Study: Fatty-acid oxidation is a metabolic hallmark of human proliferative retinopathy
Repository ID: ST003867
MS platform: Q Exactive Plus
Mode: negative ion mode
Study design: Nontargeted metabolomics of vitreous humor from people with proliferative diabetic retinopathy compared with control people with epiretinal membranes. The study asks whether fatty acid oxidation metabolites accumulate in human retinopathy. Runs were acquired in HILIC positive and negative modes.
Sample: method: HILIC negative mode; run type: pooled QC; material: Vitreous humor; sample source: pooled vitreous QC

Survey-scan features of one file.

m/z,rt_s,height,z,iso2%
108.996,90,4.5e6,-,-
89.024,90,3.7e6,-,-
89.024,91,4.4e6,-,-
89.024,92,4.9e6,-,-
108.996,93,4.4e6,-,-
101.024,93,2.6e6,-,-
71.014,94,2.2e6,-,-
89.024,95,7.1e6,-,-
151.061,96,9.4e6,-,-
71.014,96,3.1e6,-,-
89.024,98,9.3e6,-,-
108.996,99,4.6e6,-,-
111.020,99,2.5e6,-,-
243.062,100,5.7e6,1,-
71.014,101,5.2e6,-,-
108.996,101,4.0e6,-,-
111.020,101,2.4e6,1,4
89.024,102,1.4e7,-,-
89.024,103,1.8e7,-,-
71.014,104,6.8e6,-,-
113.025,105,1.1e7,1,-
108.996,106,3.3e6,-,-
85.030,106,2.6e6,-,-
181.072,106,2.3e7,1,-
89.024,107,2.7e7,-,-
141.017,108,1.4e7,-,-
71.014,108,1.2e7,-,-
101.024,109,1.4e7,-,-
89.024,109,4.1e7,-,-
108.996,109,3.1e6,-,-
101.024,110,1.7e7,1,-
85.030,111,4.7e6,-,-
95.014,111,2.1e6,-,-
131.035,111,5.8e6,-,-
89.024,111,4.2e7,-,-
131.035,112,6.8e6,-,-
89.025,113,5.2e7,-,-
71.014,113,1.8e7,-,-
101.024,113,2.5e7,-,-
87.009,113,3.9e6,-,-
89.024,113,6.0e7,-,-
108.996,113,2.8e6,-,-
87.009,114,4.4e6,-,-
71.014,114,2.2e7,-,-
89.024,116,8.2e7,-,-
101.024,116,3.5e7,-,-
215.033,116,2.1e7,-,-
141.017,116,1.4e7,-,-
131.035,116,1.0e7,-,-
85.030,116,8.4e6,1,-
125.025,116,2.4e6,-,-
87.009,118,5.9e6,-,-
71.014,118,2.9e7,1,-
180.060,118,1.1e7,-,-
359.120,118,1.1e7,1,-
239.077,118,8.9e6,-,-
149.046,118,7.7e6,-,-
90.028,118,3.1e6,-,-
95.014,120,4.0e6,-,-
225.062,120,2.5e6,1,-
101.024,120,3.7e7,1,-
85.030,120,9.2e6,-,-
125.025,120,2.6e6,-,-
143.035,120,2.4e7,-,-
401.076,120,1.2e7,1,3
181.060,120,2.1e6,-,-
179.056,121,1.6e8,-,-
89.024,121,9.0e7,1,-
113.025,121,5.0e7,1,-
119.035,121,4.3e7,-,-
161.046,121,3.6e7,-,-
90.028,121,3.1e6,-,-
383.066,121,8.7e6,1,-
89.024,121,8.4e7,1,-
71.014,122,2.9e7,-,-
131.035,122,1.1e7,-,-
89.024,122,8.8e7,-,-
141.017,122,1.3e7,-,-
367.106,122,6.5e6,1,4
87.009,122,6.4e6,-,-
162.049,122,2.6e6,-,-
89.024,124,7.5e7,-,-
141.017,124,1.4e7,-,-
101.024,124,3.2e7,-,-
217.030,124,7.0e6,-,-
85.030,125,7.5e6,-,-
87.009,125,4.0e6,-,-
71.014,125,2.1e7,-,-
242.052,125,2.3e6,-,-
108.996,126,2.8e6,-,-
95.014,126,2.1e6,-,-
89.024,126,4.6e7,-,-
108.996,128,2.8e6,-,-
87.009,128,2.4e6,-,-
85.030,129,2.3e6,-,-
94.981,131,2.7e6,-,-
89.024,132,6.4e6,-,-
94.981,132,2.8e6,-,-
243.062,133,1.4e7,1,-
108.996,135,4.8e6,-,-
94.981,137,3.2e6,-,-
108.996,139,4.7e6,1,-
200.990,139,2.2e6,-,-
94.981,139,3.1e6,-,-
186.974,140,9.3e6,-,-
154.948,140,3.2e6,-,-
172.958,140,1.1e7,-,-
89.024,142,3.0e6,-,-
88.040,142,2.3e6,-,-
285.047,142,2.2e6,-,-
108.996,142,4.9e6,-,-
94.981,142,3.2e6,-,-
88.040,145,3.2e6,-,-
108.996,146,4.1e6,-,-
146.082,146,3.5e6,1,-
88.040,147,4.1e6,1,-
130.087,148,8.0e7,1,1
131.091,148,5.1e6,1,-
239.077,148,7.6e6,1,2
310.151,148,3.4e6,1,3
212.090,148,3.4e6,-,-
342.160,148,2.9e6,1,-
154.948,148,2.3e6,-,-
179.057,148,2.7e7,-,-
94.981,148,2.5e6,-,-
88.040,149,4.7e6,-,-
130.062,149,2.1e6,1,-
176.043,151,2.8e6,1,5
175.043,151,5.2e7,1,3
142.020,152,2.4e6,-,-
131.091,153,2.2e6,-,-
89.024,154,2.2e6,-,-
116.072,155,4.1e6,-,-
108.996,155,2.7e6,-,-
271.086,155,2.4e6,1,4
248.973,158,1.3e7,-,-
130.088,158,2.5e6,-,-
255.133,160,2.0e6,1,-
116.072,162,6.2e7,1,-
198.075,162,2.2e7,1,1
184.059,162,2.5e6,-,-
280.078,162,2.4e6,1,-
113.022,163,2.8e6,-,-
141.017,164,3.2e8,-,-
113.022,169,2.7e6,-,-
114.056,169,2.4e6,-,-
141.011,169,3.1e6,-,-
114.056,170,2.5e6,-,-
141.012,175,3.6e6,-,-
141.011,177,4.1e6,-,-
113.023,178,2.0e6,-,-
141.011,178,4.0e6,-,-
148.044,179,3.3e6,-,-
141.022,179,4.1e6,-,-
230.047,179,2.6e6,-,-
388.030,179,4.5e6,-,-
141.022,179,3.8e6,-,-
88.040,182,4.2e6,-,-
552.036,182,2.1e6,1,-
715.043,182,2.5e6,-,-
88.040,183,4.1e6,-,-
164.072,184,1.1e7,1,-
88.040,184,5.6e6,-,-
170.044,184,6.1e6,-,-
246.075,184,5.1e6,1,-
141.011,185,4.2e6,-,-
88.040,186,6.6e6,1,-
187.007,186,1.7e7,-,-
141.023,188,4.4e6,-,-
387.027,188,4.0e7,-,-
469.030,188,2.1e7,1,-
551.032,189,1.2e7,-,-
306.027,189,5.1e6,-,-
633.038,189,6.5e6,-,-
172.992,190,3.0e6,1,4
455.014,190,2.6e6,-,-
141.017,190,5.7e8,-,-
224.024,190,3.7e6,-,-
209.005,190,3.2e6,-,-
305.023,191,5.8e7,-,-
223.020,191,5.1e7,-,-
291.008,191,4.9e6,-,-
255.233,191,2.0e6,1,-
142.020,195,2.6e7,-,-
127.001,196,2.5e7,-,-
373.011,196,4.1e6,-,-
141.012,196,4.1e6,1,-
141.024,196,3.2e6,-,-
427.019,196,2.8e6,-,-
345.016,197,3.9e6,-,-
143.021,197,4.9e6,1,-
129.056,197,3.0e6,-,-
263.013,198,2.7e6,-,-
141.012,199,4.1e6,-,-
181.010,199,2.2e6,-,-
129.056,200,3.0e6,-,-
129.056,202,2.8e6,1,-
145.062,203,3.4e6,-,-
141.012,204,3.9e6,-,-
141.012,205,3.6e6,-,-
